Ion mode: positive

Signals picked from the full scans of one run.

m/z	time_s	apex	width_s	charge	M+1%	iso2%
556.539	969	3.7e1	5	-	-	-
507.441	969	1.7e1	3	-	-	-
588.501	969	5.6e1	14	-	-	-
539.499	969	3.5e1	11	-	-	-
647.578	969	3.4e1	8	-	-	-
561.475	969	2.7e1	13	-	-	-
141.985	969	2.5e1	6	-	-	-
705.653	969	2.0e1	7	-	-	-
726.607	969	1.7e1	3	-	-	-
595.543	970	5.1e1	15	-	-	-
563.492	970	3.6e1	5	-	-	-
541.521	970	3.1e1	4	-	-	-
601.500	970	3.0e1	5	-	-	-
496.460	970	2.8e1	4	-	-	-
223.984	970	2.5e1	8	-	-	-
525.483	970	2.3e1	5	-	-	-
102.129	970	2.1e1	9	-	-	-
730.648	970	1.9e1	3	-	-	-
243.869	970	1.8e1	7	-	-	-
699.612	970	1.6e1	4	-	-	-
785.578	970	1.4e1	5	-	-	-
604.533	970	8.0e1	38	-	-	-
576.503	970	6.7e1	5	-	-	-
583.551	970	4.2e1	23	-	-	-
692.644	970	3.7e1	3	-	-	-
637.599	970	3.7e1	7	-	-	-
226.948	970	2.6e1	4	-	-	-
643.544	970	2.4e1	4	-	-	-
511.460	970	2.3e1	9	-	-	-
567.523	971	5.6e1	19	-	-	-
623.580	971	5.0e1	27	-	-	-
600.492	971	4.3e1	6	-	-	-
551.488	971	4.1e1	6	-	-	-
560.469	971	3.9e1	5	-	-	-
649.578	971	3.9e1	3	-	-	-
413.248	971	3.8e1	12	-	-	-
358.288	971	3.2e1	3	-	-	-
482.428	971	2.2e1	7	-	-	-
709.677	971	1.3e1	5	-	-	-
536.478	971	5.8e1	17	-	-	-
593.532	971	5.8e1	9	-	-	-
672.580	971	4.7e1	11	-	-	-
586.491	971	4.5e1	9	-	-	-
268.219	971	4.2e1	2	-	-	-
589.501	971	3.8e1	4	-	-	-
700.613	971	3.1e1	3	-	-	-
265.947	971	2.9e1	8	-	-	-
533.446	971	2.7e1	6	-	-	-
480.410	971	2.4e1	10	-	-	-
291.197	971	2.0e1	3	-	-	-
544.455	971	1.6e1	5	-	-	-
618.544	972	7.9e1	31	-	-	-
562.491	972	6.8e1	13	-	-	-
644.555	972	5.6e1	8	1	65	-
630.543	972	5.6e1	17	-	-	-
526.500	972	4.3e1	5	-	-	-
541.511	972	2.5e1	6	-	-	-
679.612	972	2.0e1	5	-	-	-
509.450	972	1.7e1	5	-	-	-
472.447	972	1.5e1	3	-	-	-
622.571	972	8.5e1	4	-	-	-
590.517	972	8.2e1	27	-	-	-
665.606	972	4.3e1	4	-	-	-
633.567	972	4.1e1	8	-	-	-
679.626	972	3.1e1	9	-	-	-
537.473	972	2.8e1	10	-	-	-
653.613	972	2.8e1	5	-	-	-
571.575	972	1.7e1	4	-	-	-
149.932	972	1.3e1	4	-	-	-
610.565	973	6.7e1	5	-	-	-
596.550	973	6.1e1	6	-	-	-
660.588	973	6.0e1	19	-	-	-
609.555	973	3.9e1	4	-	-	-
146.982	973	3.3e1	11	-	-	-
677.605	973	2.9e1	4	-	-	-
714.615	973	2.7e1	8	-	-	-
643.533	973	2.6e1	6	-	-	-
602.520	973	6.2e1	10	-	-	-
579.520	973	5.3e1	26	-	-	-
658.576	973	5.0e1	6	-	-	-
574.479	973	4.6e1	4	-	-	-
657.554	973	2.1e1	4	-	-	-
717.662	973	1.5e1	5	-	-	-
568.535	974	8.6e1	17	-	-	-
634.570	974	7.7e1	6	-	-	-
512.481	974	3.8e1	9	-	-	-
611.580	974	3.0e1	4	-	-	-
575.495	974	2.9e1	5	-	-	-
671.568	974	2.3e1	5	-	-	-
698.583	974	2.2e1	4	-	-	-
685.574	974	2.0e1	6	-	-	-
642.533	974	3.7e1	5	-	-	-
273.156	974	2.9e1	5	-	-	-
673.579	974	2.5e1	3	-	-	-
713.607	974	1.8e1	5	-	-	-
112.521	974	1.4e1	5	-	-	-
650.589	975	6.2e1	4	1	60	-
616.530	975	6.0e1	9	-	-	-
650.074	975	4.1e1	3	-	-	-
546.458	975	3.1e1	13	-	-	-
